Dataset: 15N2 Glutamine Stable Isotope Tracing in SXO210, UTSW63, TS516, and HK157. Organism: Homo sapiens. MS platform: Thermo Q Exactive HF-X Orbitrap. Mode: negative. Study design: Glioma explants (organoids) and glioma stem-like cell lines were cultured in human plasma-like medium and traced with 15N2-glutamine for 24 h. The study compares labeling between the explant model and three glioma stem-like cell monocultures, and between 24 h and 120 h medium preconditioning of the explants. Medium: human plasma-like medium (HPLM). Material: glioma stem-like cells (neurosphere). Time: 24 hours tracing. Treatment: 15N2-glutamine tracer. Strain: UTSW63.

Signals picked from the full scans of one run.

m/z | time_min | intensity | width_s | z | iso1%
108.902 | 7.72 | 2.3e6 | 9 | - | -
110.899 | 7.72 | 1.5e6 | 9 | - | -
308.098 | 7.72 | 1.5e6 | 7 | 1 | 13
128.892 | 7.72 | 8.8e5 | 7 | - | -
331.071 | 7.72 | 7.4e5 | 8 | 1 | 10
94.925 | 7.74 | 6.3e6 | 7 | - | -
168.989 | 7.74 | 4.8e6 | 30 | - | -
181.966 | 7.74 | 3.2e6 | 6 | - | -
96.922 | 7.74 | 8.8e5 | 8 | - | -
286.912 | 7.74 | 8.1e5 | 8 | - | -
130.889 | 7.74 | 7.2e5 | 7 | - | -
336.898 | 7.74 | 7.1e5 | 8 | - | -
124.007 | 7.76 | 9.0e7 | 7 | 1 | 2
198.954 | 7.76 | 3.6e6 | 5 | - | -
210.931 | 7.76 | 2.7e6 | 6 | - | -
129.994 | 7.76 | 1.9e6 | 7 | - | -
252.941 | 7.76 | 1.8e6 | 8 | - | -
312.908 | 7.76 | 1.6e6 | 7 | 1 | 24
232.924 | 7.76 | 9.7e5 | 6 | - | -
254.938 | 7.76 | 7.4e5 | 7 | - | -
197.958 | 7.76 | 7.1e5 | 8 | - | -
70.946 | 7.76 | 5.9e5 | 7 | - | -
145.062 | 7.78 | 2.4e7 | 10 | 1 | 4
271.004 | 7.78 | 5.0e6 | 7 | 1 | 2
377.085 | 7.78 | 4.8e6 | 6 | 1 | 13
258.921 | 7.78 | 4.1e6 | 8 | - | -
79.957 | 7.78 | 3.2e6 | 7 | - | -
332.916 | 7.78 | 1.5e6 | 9 | - | -
249.022 | 7.78 | 1.3e6 | 5 | - | -
131.991 | 7.78 | 1.3e6 | 9 | - | -
286.978 | 7.78 | 1.3e6 | 7 | - | -
183.963 | 7.78 | 1.1e6 | 9 | - | -
257.924 | 7.78 | 1.0e6 | 9 | - | -
197.940 | 7.78 | 9.7e5 | 9 | - | -
331.919 | 7.78 | 8.6e5 | 9 | 1 | 8
276.931 | 7.78 | 7.7e5 | 9 | - | -
259.920 | 7.78 | 6.6e5 | 9 | 1 | 13
96.970 | 7.80 | 3.5e6 | 6 | - | -
314.057 | 7.80 | 1.9e6 | 6 | - | -
316.054 | 7.80 | 1.4e6 | 6 | - | -
403.095 | 7.80 | 1.3e6 | 5 | - | -
98.967 | 7.80 | 1.1e6 | 13 | - | -
127.051 | 7.80 | 9.5e5 | 10 | 1 | 6
212.021 | 7.82 | 3.0e6 | 28 | - | -
540.053 | 7.84 | 2.0e6 | 10 | 1 | 16
73.029 | 7.84 | 1.2e6 | 5 | - | -
172.958 | 7.86 | 1.1e6 | 5 | - | -
203.020 | 7.90 | 1.3e6 | 7 | 1 | 5
155.001 | 7.92 | 4.1e6 | 22 | 1 | 2
73.029 | 7.95 | 1.3e6 | 5 | - | -
155.002 | 7.97 | 3.7e6 | 5 | - | -
156.991 | 7.97 | 9.2e5 | 41 | - | -
131.046 | 7.99 | 1.8e6 | 8 | 1 | 4
74.025 | 7.99 | 8.2e5 | 5 | - | -
94.980 | 8.01 | 2.7e6 | 17 | - | -
73.029 | 8.01 | 1.3e6 | 6 | - | -
172.958 | 8.03 | 3.4e6 | 13 | - | -
208.934 | 8.03 | 2.4e6 | 7 | - | -
231.018 | 8.03 | 7.4e5 | 8 | 1 | 8
74.025 | 8.05 | 2.0e6 | 6 | - | -
73.029 | 8.05 | 1.5e6 | 10 | - | -
154.947 | 8.05 | 8.2e5 | 14 | - | -
104.035 | 8.09 | 1.2e6 | 3 | 1 | 5
214.048 | 8.11 | 5.7e6 | 5 | 1 | 5
169.015 | 8.11 | 4.7e6 | 31 | - | -
242.080 | 8.11 | 4.5e6 | 6 | 1 | 8
168.043 | 8.11 | 4.4e6 | 6 | 1 | 4
165.019 | 8.11 | 4.0e6 | 21 | - | -
101.061 | 8.11 | 2.1e6 | 12 | - | -
78.959 | 8.11 | 1.8e6 | 8 | - | -
146.046 | 8.13 | 2.3e6 | 3 | - | -
154.026 | 8.13 | 9.4e5 | 13 | 1 | 5
306.076 | 8.15 | 3.6e7 | 9 | 1 | 10
104.035 | 8.15 | 2.8e6 | 7 | 1 | 2
272.089 | 8.15 | 1.5e6 | 8 | 1 | 10
344.032 | 8.15 | 9.6e5 | 10 | 1 | 10
328.058 | 8.17 | 2.3e6 | 10 | 1 | 12
94.980 | 8.17 | 2.3e6 | 8 | - | -
136.015 | 8.17 | 1.1e6 | 102 | - | -
102.056 | 8.17 | 9.6e5 | 3 | - | -
146.046 | 8.23 | 9.0e7 | 5 | 1 | 0
102.056 | 8.23 | 5.7e6 | 3 | 1 | 5
169.015 | 8.23 | 4.9e6 | 5 | - | -
212.021 | 8.23 | 2.7e6 | 7 | - | -
168.027 | 8.23 | 2.0e6 | 5 | - | -
102.056 | 8.26 | 8.1e6 | 7 | 1 | 4
128.035 | 8.26 | 7.5e6 | 6 | 1 | 5
147.049 | 8.26 | 5.2e6 | 7 | 1 | 2
315.081 | 8.26 | 4.0e6 | 7 | 1 | 11
146.079 | 8.26 | 1.4e6 | 5 | 1 | 5
146.012 | 8.26 | 1.4e6 | 7 | 1 | 5
375.018 | 8.26 | 1.2e6 | 7 | 1 | 10
337.063 | 8.26 | 1.2e6 | 7 | 1 | 14
146.013 | 8.26 | 1.1e6 | 7 | 1 | 6
353.036 | 8.26 | 1.1e6 | 7 | 1 | 10
331.055 | 8.26 | 9.7e5 | 6 | 1 | 12
146.042 | 8.26 | 8.1e5 | 7 | - | -
359.045 | 8.26 | 8.0e5 | 7 | 1 | 10
146.043 | 8.26 | 7.2e5 | 8 | - | -
169.015 | 8.28 | 5.2e6 | 5 | - | -
